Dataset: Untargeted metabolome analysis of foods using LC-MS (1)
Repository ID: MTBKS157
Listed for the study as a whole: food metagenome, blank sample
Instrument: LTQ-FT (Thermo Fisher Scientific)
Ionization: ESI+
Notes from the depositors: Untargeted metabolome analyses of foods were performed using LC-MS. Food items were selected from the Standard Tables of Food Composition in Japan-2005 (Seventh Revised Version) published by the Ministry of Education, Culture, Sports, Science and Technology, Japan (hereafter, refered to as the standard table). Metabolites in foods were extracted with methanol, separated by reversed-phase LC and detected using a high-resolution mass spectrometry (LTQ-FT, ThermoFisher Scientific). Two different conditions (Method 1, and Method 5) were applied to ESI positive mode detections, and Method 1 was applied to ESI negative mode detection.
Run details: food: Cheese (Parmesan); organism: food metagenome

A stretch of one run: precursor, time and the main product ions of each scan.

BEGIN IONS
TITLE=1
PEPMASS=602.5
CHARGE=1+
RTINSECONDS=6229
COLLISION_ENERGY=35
299.2 5
305.4 7
311.5 6
335.3 27
339.3 16
340.9 7
348.4 11
355.2 13
356.4 11
437.5 77
442.3 19
447.2 7
453.7 41
454.6 93
455.5 100
459.3 6
461.3 19
469.4 6
472.9 28
489.2 11
500.4 6
515.4 10
516.8 11
517.6 13
521.1 5
524.4 6
528.3 5
529.5 5
536.2 7
540.4 9
555.1 14
560.6 6
573.2 12
585.4 17
586.5 18
587.5 8
END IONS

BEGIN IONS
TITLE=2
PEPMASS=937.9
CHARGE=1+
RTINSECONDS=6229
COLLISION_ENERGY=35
301.2 21
320.5 8
417.2 100
431.1 27
433.3 56
448.9 10
549.6 23
566.8 5
571.6 8
594.0 10
627.6 15
637.8 8
654.3 10
677.8 21
811.8 25
822.6 11
825.1 8
866.7 32
875.7 13
879.4 7
885.7 16
888.0 7
920.1 38
END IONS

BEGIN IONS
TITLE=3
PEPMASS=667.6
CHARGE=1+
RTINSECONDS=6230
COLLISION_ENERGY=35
383.5 52
401.0 13
457.2 10
523.5 100
541.1 47
597.5 15
END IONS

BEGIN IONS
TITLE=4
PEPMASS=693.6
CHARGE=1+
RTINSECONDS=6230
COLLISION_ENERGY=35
411.4 42
412.4 16
429.2 9
430.1 6
440.5 5
465.5 56
466.5 27
467.5 49
468.5 23
483.1 4
484.5 6
485.1 10
486.0 7
493.8 5
521.5 100
522.6 64
539.2 29
540.2 22
561.6 8
662.9 6
663.5 32
676.6 6
677.5 5
END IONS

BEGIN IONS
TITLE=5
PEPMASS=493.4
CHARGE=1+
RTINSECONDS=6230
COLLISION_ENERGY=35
321.3 47
322.4 18
377.4 26
378.4 12
407.4 21
421.6 6
422.4 13
435.4 9
436.4 100
466.3 47
467.4 8
477.5 8
480.3 30
END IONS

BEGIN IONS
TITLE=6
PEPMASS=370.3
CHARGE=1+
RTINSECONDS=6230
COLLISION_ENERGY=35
132.1 72
324.1 33
352.3 100
END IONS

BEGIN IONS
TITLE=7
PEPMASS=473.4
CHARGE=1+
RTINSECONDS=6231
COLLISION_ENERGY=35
160.2 13
203.3 6
204.0 12
217.3 16
225.0 15
234.1 10
238.9 7
241.3 8
273.2 13
295.3 14
304.3 8
312.3 11
316.4 49
318.2 10
325.5 39
327.1 23
329.3 16
339.5 15
343.1 9
363.3 11
369.5 20
375.3 20
399.4 22
401.7 12
403.4 17
413.1 13
415.4 19
427.4 11
429.2 8
435.5 8
437.4 35
438.4 12
445.4 8
454.3 11
455.4 100
456.5 18
END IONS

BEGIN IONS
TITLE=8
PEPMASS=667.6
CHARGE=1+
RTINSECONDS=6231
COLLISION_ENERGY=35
383.4 38
401.1 11
457.3 8
523.5 100
541.1 31
597.4 8
END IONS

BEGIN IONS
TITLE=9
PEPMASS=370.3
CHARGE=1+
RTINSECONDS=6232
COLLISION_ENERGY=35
132.0 74
324.0 24
352.2 100
END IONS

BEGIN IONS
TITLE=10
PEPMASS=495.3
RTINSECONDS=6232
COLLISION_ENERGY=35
321.2 7
322.3 14
323.4 11
378.4 7
379.4 7
407.3 14
408.4 6
422.4 17
423.4 10
435.5 13
436.4 100
437.4 33
466.4 60
467.4 26
477.4 6
478.4 5
480.4 28
481.5 8
495.4 40
END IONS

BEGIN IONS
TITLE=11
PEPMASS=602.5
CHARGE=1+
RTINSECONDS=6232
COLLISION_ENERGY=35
302.6 5
335.3 22
339.5 21
355.2 5
356.3 6
379.1 6
397.4 5
414.5 4
423.1 6
437.4 99
442.3 16
453.4 17
454.3 44
455.3 100
461.2 26
469.5 7
471.6 6
472.8 24
481.9 5
497.5 4
500.7 12
501.5 6
515.5 8
516.5 10
517.4 10
523.2 4
529.1 11
541.6 11
542.7 5
543.7 7
547.3 4
555.2 9
569.4 4
573.1 6
586.7 5
587.5 7
END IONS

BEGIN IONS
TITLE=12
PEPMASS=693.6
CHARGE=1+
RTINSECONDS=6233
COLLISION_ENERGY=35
411.5 42
429.1 11
439.4 4
465.6 39
467.5 22
484.8 7
493.5 9
521.6 100
538.8 11
539.5 28
END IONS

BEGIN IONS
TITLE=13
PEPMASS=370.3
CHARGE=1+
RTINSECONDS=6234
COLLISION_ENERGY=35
132.0 100
323.4 5
324.2 49
351.6 7
352.3 99
END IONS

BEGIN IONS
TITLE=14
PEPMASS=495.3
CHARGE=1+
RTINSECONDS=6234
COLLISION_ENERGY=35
295.4 6
321.3 9
322.3 8
323.4 8
378.3 10
379.4 6
407.4 19
422.2 15
435.5 10
436.4 100
437.4 37
466.4 47
467.4 25
477.5 9
480.4 24
481.4 18
495.5 42
END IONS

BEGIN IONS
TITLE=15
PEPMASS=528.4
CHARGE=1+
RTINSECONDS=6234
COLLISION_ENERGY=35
201.2 5
353.3 7
479.5 100
497.2 5
END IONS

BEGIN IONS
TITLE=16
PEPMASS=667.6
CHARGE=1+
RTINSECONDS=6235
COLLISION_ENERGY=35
383.4 35
384.4 16
400.9 8
523.6 100
524.6 95
541.2 47
542.2 33
END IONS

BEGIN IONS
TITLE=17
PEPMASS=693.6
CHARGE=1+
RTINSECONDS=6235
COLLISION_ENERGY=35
411.5 38
429.5 4
439.5 13
465.4 26
467.5 34
485.2 6
493.5 13
521.6 100
539.2 31
605.5 13
619.5 4
END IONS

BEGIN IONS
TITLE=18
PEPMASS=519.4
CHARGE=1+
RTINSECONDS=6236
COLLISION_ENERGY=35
193.4 4
215.0 13
215.9 5
259.2 5
271.2 7
293.3 10
318.2 8
319.3 100
335.4 5
375.2 86
381.3 12
399.4 4
431.4 25
459.4 5
461.3 5
469.4 13
470.4 18
473.4 6
474.5 6
483.3 9
487.3 19
488.2 5
501.5 18
END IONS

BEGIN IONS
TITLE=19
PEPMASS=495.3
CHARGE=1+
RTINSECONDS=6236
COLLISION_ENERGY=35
321.2 4
322.4 15
323.4 9
378.3 8
379.3 7
407.3 13
408.5 6
422.4 13
423.4 9
435.5 12
436.4 100
437.4 35
466.3 49
467.3 24
477.4 13
480.4 31
481.5 6
495.4 44
END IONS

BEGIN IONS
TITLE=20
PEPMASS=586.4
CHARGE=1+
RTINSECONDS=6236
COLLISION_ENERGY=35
177.3 4
243.1 25
259.4 5
277.3 20
299.3 10
331.3 10
333.4 5
337.0 4
347.5 4
365.3 8
413.7 6
421.4 57
431.4 6
437.1 4
449.4 41
468.5 23
479.3 39
481.5 7
482.3 5
491.2 6
497.5 11
509.3 7
519.5 17
536.1 5
537.4 16
540.6 6
550.1 5
551.5 7
567.3 6
568.4 100
569.1 8
END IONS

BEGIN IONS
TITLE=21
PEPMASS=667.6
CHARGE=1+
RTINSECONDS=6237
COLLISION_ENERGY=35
383.4 30
384.5 13
401.2 9
402.2 6
523.6 100
524.6 79
541.1 53
542.3 35
END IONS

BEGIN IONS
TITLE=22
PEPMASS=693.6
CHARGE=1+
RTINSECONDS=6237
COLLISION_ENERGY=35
383.5 4
411.4 45
429.4 9
439.5 6
465.6 30
467.6 22
485.1 8
493.4 15
521.5 100
539.2 26
549.6 4
605.7 5
675.5 12
END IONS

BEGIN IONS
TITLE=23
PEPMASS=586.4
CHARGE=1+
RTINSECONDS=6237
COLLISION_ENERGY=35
243.2 30
259.2 5
277.3 22
283.3 5
300.5 6
330.2 5
367.4 7
379.4 11
400.4 5
421.5 44
449.4 71
468.5 7
479.6 11
489.7 8
494.4 5
498.7 9
519.5 27
521.0 5
523.2 10
533.8 5
537.4 10
541.7 6
550.5 7
551.4 8
552.2 4
555.5 5
568.4 100
END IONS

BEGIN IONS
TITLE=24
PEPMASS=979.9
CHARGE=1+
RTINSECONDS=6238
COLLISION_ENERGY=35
695.8 100
835.9 14
END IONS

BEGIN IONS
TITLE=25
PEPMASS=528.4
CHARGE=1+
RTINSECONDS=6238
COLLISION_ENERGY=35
201.0 4
353.4 11
479.5 100
497.0 5
511.0 9
END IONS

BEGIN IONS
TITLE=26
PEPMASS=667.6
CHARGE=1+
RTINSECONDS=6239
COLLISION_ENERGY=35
383.4 24
384.4 7
401.0 7
523.6 100
524.6 38
540.5 5
541.2 35
542.2 14
END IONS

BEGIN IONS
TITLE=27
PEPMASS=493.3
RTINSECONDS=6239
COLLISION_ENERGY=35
265.3 5
293.3 15
321.3 100
349.3 6
377.3 65
447.6 4
END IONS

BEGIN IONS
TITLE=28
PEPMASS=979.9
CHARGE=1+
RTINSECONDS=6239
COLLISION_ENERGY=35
695.7 100
696.8 98
835.9 13
836.9 12
END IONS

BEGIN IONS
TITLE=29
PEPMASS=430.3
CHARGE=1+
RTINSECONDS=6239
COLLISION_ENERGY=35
166.0 100
384.3 50
412.1 25
END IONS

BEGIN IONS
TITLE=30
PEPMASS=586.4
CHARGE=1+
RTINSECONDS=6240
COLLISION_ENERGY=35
243.2 41
259.2 5
275.3 4
277.3 11
357.6 4
365.3 7
421.3 38
431.3 4
449.4 54
467.8 9
468.6 8
479.4 23
499.3 5
501.4 6
505.9 4
518.9 8
519.5 12
521.3 9
537.1 10
550.4 5
559.6 6
568.4 100
569.3 8
END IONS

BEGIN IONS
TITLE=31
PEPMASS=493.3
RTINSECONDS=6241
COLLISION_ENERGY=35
293.3 15
321.2 100
349.3 6
377.3 65
378.4 5
405.4 7
475.3 5
END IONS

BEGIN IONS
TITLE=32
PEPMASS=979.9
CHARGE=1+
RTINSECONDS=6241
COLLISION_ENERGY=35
695.7 100
696.8 49
835.8 16
837.0 7
END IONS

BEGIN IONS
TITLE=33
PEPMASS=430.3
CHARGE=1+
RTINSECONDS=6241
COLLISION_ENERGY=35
166.0 100
384.4 41
412.3 26
END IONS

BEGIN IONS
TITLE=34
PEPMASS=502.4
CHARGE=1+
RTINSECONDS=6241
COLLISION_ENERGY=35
327.3 4
355.3 22
453.3 100
END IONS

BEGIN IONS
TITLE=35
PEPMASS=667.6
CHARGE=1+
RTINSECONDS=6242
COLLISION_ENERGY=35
383.5 10
384.5 14
385.5 8
403.2 5
523.7 16
524.5 62
525.5 100
541.3 7
542.1 27
543.1 43
564.2 5
END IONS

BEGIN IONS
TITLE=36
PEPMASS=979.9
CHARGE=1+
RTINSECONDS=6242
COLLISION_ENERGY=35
695.7 100
696.8 24
835.8 14
END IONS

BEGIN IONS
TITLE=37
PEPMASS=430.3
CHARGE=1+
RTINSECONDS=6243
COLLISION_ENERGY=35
166.0 100
247.2 4
384.4 44
412.4 20
END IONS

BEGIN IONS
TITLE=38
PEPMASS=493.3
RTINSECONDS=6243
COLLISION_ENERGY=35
293.3 12
321.3 100
322.2 7
349.3 6
377.4 59
405.4 4
END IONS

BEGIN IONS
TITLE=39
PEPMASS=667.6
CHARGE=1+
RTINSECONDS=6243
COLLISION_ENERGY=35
383.5 13
384.4 24
385.5 15
402.1 6
403.1 4
523.6 24
524.6 94
525.6 100
541.3 13
542.3 35
543.2 43
END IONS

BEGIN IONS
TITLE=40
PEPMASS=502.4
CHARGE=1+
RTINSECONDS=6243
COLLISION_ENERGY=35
355.4 22
453.3 100
471.2 5
END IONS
